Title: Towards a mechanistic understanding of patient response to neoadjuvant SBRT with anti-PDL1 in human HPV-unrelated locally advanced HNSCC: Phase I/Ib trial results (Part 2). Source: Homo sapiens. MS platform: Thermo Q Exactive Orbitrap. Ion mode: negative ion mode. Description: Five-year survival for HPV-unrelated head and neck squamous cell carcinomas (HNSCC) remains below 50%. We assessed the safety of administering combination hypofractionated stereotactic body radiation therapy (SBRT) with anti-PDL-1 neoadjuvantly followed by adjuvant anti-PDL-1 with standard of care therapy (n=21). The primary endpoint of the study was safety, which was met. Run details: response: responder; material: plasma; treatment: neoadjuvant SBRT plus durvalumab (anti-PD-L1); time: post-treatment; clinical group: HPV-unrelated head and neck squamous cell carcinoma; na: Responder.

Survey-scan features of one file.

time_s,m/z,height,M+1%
13,102.987,7.1e3,-
14,150.953,6.1e3,-
14,171.001,4.5e3,-
14,91.029,1.5e5,-
14,187.009,1.4e4,-
14,204.966,6.4e3,-
14,196.921,5.7e3,-
14,227.916,5.7e3,-
14,258.916,5.5e3,-
14,97.028,5.4e3,-
14,165.931,5.4e3,-
14,167.056,4.5e3,-
15,192.928,6.0e4,-
15,126.864,4.2e3,-
15,256.822,4.1e3,-
15,159.981,4.4e3,-
15,98.043,4.3e3,-
16,92.928,1.7e4,-
16,147.963,5.0e3,-
16,189.041,3.9e3,-
16,113.925,5.3e3,-
16,141.019,5.1e3,-
16,193.854,4.1e3,-
17,126.934,4.7e3,-
17,143.035,4.5e3,-
18,226.965,8.0e3,-
18,147.019,4.0e3,-
18,193.926,6.2e4,-
18,208.960,1.3e4,-
18,100.924,6.4e3,-
18,217.952,6.3e3,-
18,164.835,5.2e3,-
18,158.035,5.2e3,-
18,288.936,5.1e3,-
18,181.838,4.8e3,-
18,88.039,4.8e3,-
18,157.930,4.6e3,-
19,322.887,6.3e3,-
19,231.931,5.1e3,-
19,166.025,4.6e3,-
20,194.923,2.3e4,-
20,159.978,2.3e4,-
20,92.928,1.9e4,-
20,304.914,7.4e3,-
20,226.830,6.3e3,-
20,90.932,6.6e4,-
20,148.918,2.9e4,-
20,131.035,1.4e4,-
20,108.923,6.3e3,-
20,66.016,4.3e3,-
21,112.026,5.1e3,-
21,241.217,3.9e3,-
21,102.001,6.4e3,-
22,207.941,1.7e4,-
22,234.975,6.9e3,-
22,199.133,6.7e3,-
22,121.941,6.6e3,-
22,118.931,5.5e3,-
22,309.823,5.1e3,-
22,194.853,4.8e3,-
22,111.044,4.4e3,-
22,130.965,3.9e3,-
23,91.029,1.1e5,-
23,165.930,4.7e3,-
23,129.018,4.6e3,-
24,151.025,5.0e3,-
24,246.939,3.4e3,-
25,128.009,6.3e3,-
25,232.973,5.6e3,-
25,258.819,4.0e3,-
25,131.983,5.3e3,-
25,125.059,4.9e3,-
25,177.077,4.1e3,-
26,91.029,1.3e5,-
26,149.936,9.0e4,-
26,146.922,8.6e4,-
26,91.930,3.3e4,-
26,163.951,2.5e4,-
26,92.928,2.0e4,-
26,220.960,1.2e4,-
26,118.927,9.5e3,-
26,260.916,7.9e3,-
26,191.946,7.5e3,-
26,221.957,7.5e3,-
26,197.903,7.1e3,-
26,164.835,5.6e3,-
26,124.954,5.5e3,-
26,180.972,5.3e3,-
26,100.924,5.0e3,-
26,124.893,5.0e3,-
26,320.886,4.8e3,-
26,113.925,4.7e3,-
26,211.921,4.6e3,-
26,88.039,4.6e3,-
26,135.038,3.7e3,-
27,92.963,3.9e3,-
27,133.014,5.3e3,-
28,115.002,5.2e3,-
28,125.054,4.6e3,-
28,131.035,1.1e4,-
